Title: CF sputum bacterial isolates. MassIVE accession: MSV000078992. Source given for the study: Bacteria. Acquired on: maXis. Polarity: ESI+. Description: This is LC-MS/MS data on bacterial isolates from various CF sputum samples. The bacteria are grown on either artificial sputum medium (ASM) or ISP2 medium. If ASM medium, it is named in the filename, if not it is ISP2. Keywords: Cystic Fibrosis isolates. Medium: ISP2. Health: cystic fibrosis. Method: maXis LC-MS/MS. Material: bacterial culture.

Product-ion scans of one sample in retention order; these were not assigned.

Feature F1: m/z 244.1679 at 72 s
Tall, 25-100%	244.1648 159.0254 134.0525 113.0504 87.9994
Medium, 5-25%	228.1222 226.9727 207.0418 178.0943 173.0904 156.0214 151.0416 149.1039 136.9256 130.0786 129.0957 121.0593 79.9712

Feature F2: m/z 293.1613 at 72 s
Tall, 25-100%	293.1634 287.1729 253.0584 247.1306 233.0679 220.0660 216.1024 214.9078 204.0240 196.1192 186.9179 175.0802 147.0372 145.0646 135.1050 129.1115 128.0196 126.9480

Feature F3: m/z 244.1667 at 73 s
Tall, 25-100%	244.1638 223.9436 204.9118 174.0603 159.0594
Medium, 5-25%	228.0712 227.1107 200.9157 185.1135 182.8977 177.8581 163.0805 146.0585 129.0957 121.0768 120.0718 111.0874 98.0477

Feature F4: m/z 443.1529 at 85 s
Tall, 25-100%	233.0628
Medium, 5-25%	426.1906 347.0934 339.3640 234.0680 194.0791 129.1000 98.0495
Short, 0-5%	336.3725

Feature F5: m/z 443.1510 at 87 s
Tall, 25-100%	233.0653
Medium, 5-25%	403.1365 399.8715 376.9320 357.8320 350.1732 282.8966 272.1287 265.0661 251.0817 232.9402 228.1280 208.0650 189.0099 169.1266 146.0607 116.0636 97.9530

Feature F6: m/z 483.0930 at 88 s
Tall, 25-100%	293.0199 291.0173
Medium, 5-25%	481.2107 393.0656 385.8530 302.0143 285.0222 277.1138 273.0189 265.1180 220.9314 207.0961 190.7866 182.0831 163.0498 157.0892 133.8221 119.0405

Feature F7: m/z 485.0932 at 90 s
Tall, 25-100%	362.1508 301.1558 293.0133 291.0127 185.1675 116.0722
Medium, 5-25%	483.0239 452.2613 375.2231 373.1474 301.0060 257.9783 244.1651 242.2259 233.0770 211.1357 173.0720 93.0631

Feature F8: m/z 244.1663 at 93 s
Tall, 25-100%	196.9671 196.1108 185.9209 173.0799 172.0736 160.0658 159.0560 159.0254 149.0043 133.8958 132.9214 110.9657 105.0298
Medium, 5-25%	184.0672 160.9354

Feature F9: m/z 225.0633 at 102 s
Tall, 25-100%	208.9355 207.0761 197.0704 190.9901 180.0564 179.0559 171.0025 156.0611 154.9941 150.9315 149.1889 137.0522 136.0501 131.0288 129.0617 128.0443 117.0625 61.9083

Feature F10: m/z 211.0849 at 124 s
Tall, 25-100%	211.0817 196.0586 168.0614
Medium, 5-25%	194.8644 192.0611 185.0618 184.0888 183.0833 181.0716 176.9277 169.0651 168.9170 153.0409 140.0357 130.1398 125.0161 124.9094 93.9288

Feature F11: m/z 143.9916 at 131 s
Tall, 25-100%	133.9509 132.0167 131.9527 128.0441 100.1092

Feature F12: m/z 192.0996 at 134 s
Tall, 25-100%	192.0980 181.0645 176.9386 158.9614 158.9176 150.9610 150.0795 134.9964 134.0527 125.0608 118.9148 108.0695 107.0634 100.9473 86.9591 58.0592
Medium, 5-25%	162.0480

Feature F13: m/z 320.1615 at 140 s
Tall, 25-100%	309.0021 256.2617 206.0123 203.0701 194.1208 189.0878 188.0647 166.9112 164.9122 164.0880 161.0716 160.0684 159.0905 147.0386 136.9264 134.0523 122.0529 120.0738

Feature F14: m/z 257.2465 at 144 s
Tall, 25-100%	243.1371 211.0865 188.0239 160.0706 133.0958 127.0870 111.0390
Medium, 5-25%	239.0746 237.0945 236.9413 183.0025 175.0538 168.0649 137.0988 125.0652 120.0739 99.0827 93.0612

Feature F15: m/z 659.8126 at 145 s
Tall, 25-100%	648.2135 560.4210 528.2885 505.9979 496.1822 472.1759 471.1519 462.1992 456.8425 433.1733 431.1663 429.0053 416.2039 376.1988 375.1884 324.9626 227.0986 49.0685

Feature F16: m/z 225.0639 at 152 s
Tall, 25-100%	199.0811 184.0582 180.0592 179.0562
Medium, 5-25%	212.0535 207.0677 198.0746 197.0874 197.0623 191.0068 173.0146 156.0612 147.0267 134.9386 121.0550 121.0199 104.8832 103.0451

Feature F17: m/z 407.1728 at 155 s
Tall, 25-100%	275.1237 226.0653 216.0801 215.0746 137.0598 136.0548 84.9539
Medium, 5-25%	276.9782 262.1267 258.0773 233.0860 225.0613 197.1598 182.0805 136.1035 124.9873 120.0788 110.0621

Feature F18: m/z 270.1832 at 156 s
Tall, 25-100%	270.1815 256.8897 244.0904 241.0860 226.0772 213.0828 193.0137 185.0747 184.0699 163.1032 160.0658 159.0587 152.0654 149.9773 129.0956 121.1008 120.0783 100.0695

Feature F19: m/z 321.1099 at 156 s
Tall, 25-100%	177.0613 149.0656 145.0215 120.0789
Medium, 5-25%	275.0927 254.0977 232.0880 230.1129 229.0909 193.1189 179.0435 178.0644 173.0843 170.0544 148.8247 148.0441 147.0508 112.0836

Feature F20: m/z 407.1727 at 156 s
Tall, 25-100%	382.2625 303.1306 298.1458 236.0359 215.0751 195.1175 193.0912 136.0874 136.0562 114.0490 110.0643
Medium, 5-25%	359.2377 293.1376 249.8656 245.1237 183.1092 176.9862 158.0860

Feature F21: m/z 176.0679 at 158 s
Tall, 25-100%	170.9637 160.0640 159.0629 158.9678 158.0560 138.9619 133.0592 130.0585 128.0129 120.9433 120.0377 118.0593 116.0423 115.0478 104.0589 49.9774
Medium, 5-25%	158.0760 119.0254

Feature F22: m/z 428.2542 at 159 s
Tall, 25-100%	410.2239 375.0036 298.0771 292.9810 268.1233 250.0261 246.1402 244.1634 217.0746 215.1330 214.1135 209.0680 207.2452 201.0031 197.0829 171.1120 117.0692 116.0658

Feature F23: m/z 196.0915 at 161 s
Tall, 25-100%	179.0539 178.0464 169.0750 168.0623 158.9626 155.0238 153.0410 143.0633 135.0240 128.9306 104.0493 92.0504
Medium, 5-25%	180.0458 169.1628 88.9482

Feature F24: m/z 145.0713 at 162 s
Tall, 25-100%	145.0694 129.0366 128.0420 119.0406 116.0410 104.0408 90.0380
Medium, 5-25%	128.1208 120.0347 102.0236 101.0332

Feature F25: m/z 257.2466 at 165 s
Tall, 25-100%	255.0723 242.0465 238.9794 209.0694 191.0178 188.0786 185.0727 181.0913 178.0705 176.0663 175.0618 169.0957 159.0620 156.0687 152.1367 150.0803 138.1212 116.0659

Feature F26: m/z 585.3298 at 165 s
Tall, 25-100%	508.2832 506.2040 440.2458 428.2188 410.8554 380.2152 363.1702 362.1737 359.1565 343.1245 341.1487 300.1693 284.1164 261.9949 230.1672 205.0797 187.0717 151.0881

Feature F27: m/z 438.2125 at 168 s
Tall, 25-100%	435.2354 432.1840 412.7203 381.9742 371.6626 370.6699 353.2291 301.1625 276.1474 271.2728 270.1500 267.0913 215.1298 203.1042 196.0968 192.0970 164.0549 110.0683

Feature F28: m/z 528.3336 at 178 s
Tall, 25-100%	424.3861 413.2301 381.2597 333.1261 326.2120 315.1568 309.8951 274.0887 243.1279 230.1099 228.1283 227.1676 203.0980 199.1822 173.1192 171.1496 155.0809 112.0667

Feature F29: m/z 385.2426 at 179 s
Tall, 25-100%	366.1204 295.1200 224.0879 223.0805 211.0815 129.0964
Medium, 5-25%	326.1616 323.2040 287.2066 209.0622 186.9179 164.1825 158.0684 151.0343 143.0253 126.0484 110.0663 108.0384

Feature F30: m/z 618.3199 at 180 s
Tall, 25-100%	342.1605 249.1557 245.1229 227.0952
Medium, 5-25%	616.3088 597.1090 437.7153 419.6978 365.0949 360.1885 324.1548 276.1875 262.0656 250.2903 203.1128 199.1032 136.0741 118.9820
